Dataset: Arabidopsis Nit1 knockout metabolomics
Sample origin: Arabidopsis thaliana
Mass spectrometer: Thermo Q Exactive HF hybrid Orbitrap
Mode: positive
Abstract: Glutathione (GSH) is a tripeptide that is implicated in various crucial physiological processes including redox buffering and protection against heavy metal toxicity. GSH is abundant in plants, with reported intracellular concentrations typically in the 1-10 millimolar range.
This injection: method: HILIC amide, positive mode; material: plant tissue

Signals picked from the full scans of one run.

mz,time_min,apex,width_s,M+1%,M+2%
261.251,8.82,2.6e6,6,-,-
617.239,8.82,2.0e6,2,-,-
577.470,8.82,1.8e6,1,-,-
524.522,8.83,7.0e6,4,-,-
130.717,8.83,5.6e6,3,-,-
129.315,8.83,4.7e6,5,16,-
131.543,8.83,4.5e6,4,-,-
180.031,8.83,1.8e6,1,-,-
288.129,8.83,1.4e6,3,-,-
131.157,8.85,9.3e6,4,-,-
114.098,8.85,1.9e6,5,-,-
433.265,8.85,1.6e6,1,-,-
131.103,8.86,7.2e6,4,-,-
114.105,8.86,4.0e6,6,-,-
173.021,8.86,2.8e6,3,-,-
98.984,8.86,1.4e6,2,-,-
204.148,8.86,1.6e6,3,-,-
114.107,8.87,1.8e6,4,-,-
263.034,8.87,1.4e6,2,-,-
333.273,8.88,7.7e6,3,-,-
162.076,8.88,4.1e6,6,-,-
297.228,8.88,2.8e6,3,-,-
325.251,8.88,1.3e6,6,-,-
348.071,8.88,8.9e6,5,17,-
116.071,8.88,2.9e6,10,-,-
180.087,8.89,4.4e6,6,-,-
248.208,8.89,1.7e6,8,-,-
478.193,8.89,1.3e6,2,-,-
217.082,8.89,1.2e6,3,-,-
132.983,8.90,3.1e6,7,-,-
151.626,8.90,2.8e6,5,-,-
88.076,8.91,6.0e6,3,-,-
449.192,8.91,1.2e6,2,-,-
336.096,8.92,1.8e6,3,-,-
301.115,8.93,3.7e6,3,-,-
287.135,8.93,2.2e6,6,-,-
263.034,8.93,1.3e6,2,-,-
524.509,8.93,1.2e6,4,-,-
471.104,8.94,9.8e6,3,14,9
88.076,8.94,6.4e6,2,4,-
289.151,8.94,4.2e6,6,14,-
277.187,8.94,2.3e6,4,-,-
161.140,8.94,2.2e6,4,-,-
337.125,8.94,1.8e6,4,-,-
244.202,8.94,1.7e6,3,-,-
183.087,8.95,1.4e6,4,-,-
286.114,8.95,5.8e6,3,12,-
131.125,8.96,8.9e6,3,-,-
100.076,8.96,6.8e6,4,-,-
132.048,8.96,2.2e6,10,-,-
234.164,8.96,1.7e6,5,-,-
219.171,8.97,5.0e6,4,10,-
170.093,8.97,2.8e6,9,-,-
131.120,8.97,2.3e6,2,-,-
168.990,8.97,1.1e6,3,-,-
231.098,8.98,3.2e6,3,-,-
325.044,8.98,2.8e6,3,-,-
439.252,8.98,1.8e6,6,-,-
170.058,8.99,2.2e6,6,-,-
118.065,8.99,2.1e6,32,-,-
258.110,9.00,2.4e6,14,-,-
353.124,9.00,2.4e6,5,-,-
339.109,9.00,1.4e6,6,-,-
266.124,9.00,1.2e6,3,-,-
199.132,9.00,4.3e6,4,25,-
184.117,9.00,1.4e6,3,-,-
258.145,9.01,5.7e6,4,15,-
194.154,9.01,1.3e6,29,-,-
104.107,9.01,1.1e6,3,-,-
61.022,9.02,2.1e6,3,-,-
353.156,9.02,1.5e6,6,-,-
76.039,9.02,1.5e6,5,-,-
245.090,9.02,1.5e6,3,-,-
61.023,9.02,1.4e6,3,-,-
746.236,9.03,1.5e6,3,-,-
427.159,9.03,1.2e6,3,-,-
188.151,9.03,8.4e6,3,-,-
206.152,9.03,6.1e6,5,28,-
187.071,9.04,6.9e6,3,-,-
206.055,9.04,1.8e6,6,-,-
74.060,9.04,1.5e6,10,-,-
222.029,9.05,1.9e6,3,-,-
550.206,9.05,1.9e6,2,-,-
100.076,9.05,6.7e6,4,-,-
183.389,9.05,1.7e6,5,-,-
184.761,9.05,1.7e6,4,-,-
492.196,9.06,7.4e6,4,18,-
247.177,9.06,1.8e6,4,-,-
91.783,9.06,1.5e6,4,-,-
205.082,9.07,7.3e6,7,-,-
125.000,9.07,4.3e6,7,-,-
304.151,9.07,4.3e6,2,-,-
185.071,9.07,4.2e6,7,-,-
98.984,9.07,2.5e6,6,-,-
146.081,9.07,1.9e6,24,-,-
365.167,9.07,1.7e6,3,-,-
309.146,9.07,1.5e6,3,-,-
309.113,9.07,1.3e6,3,-,-
244.203,9.07,1.2e6,2,-,-
242.078,9.07,1.2e6,1,-,-
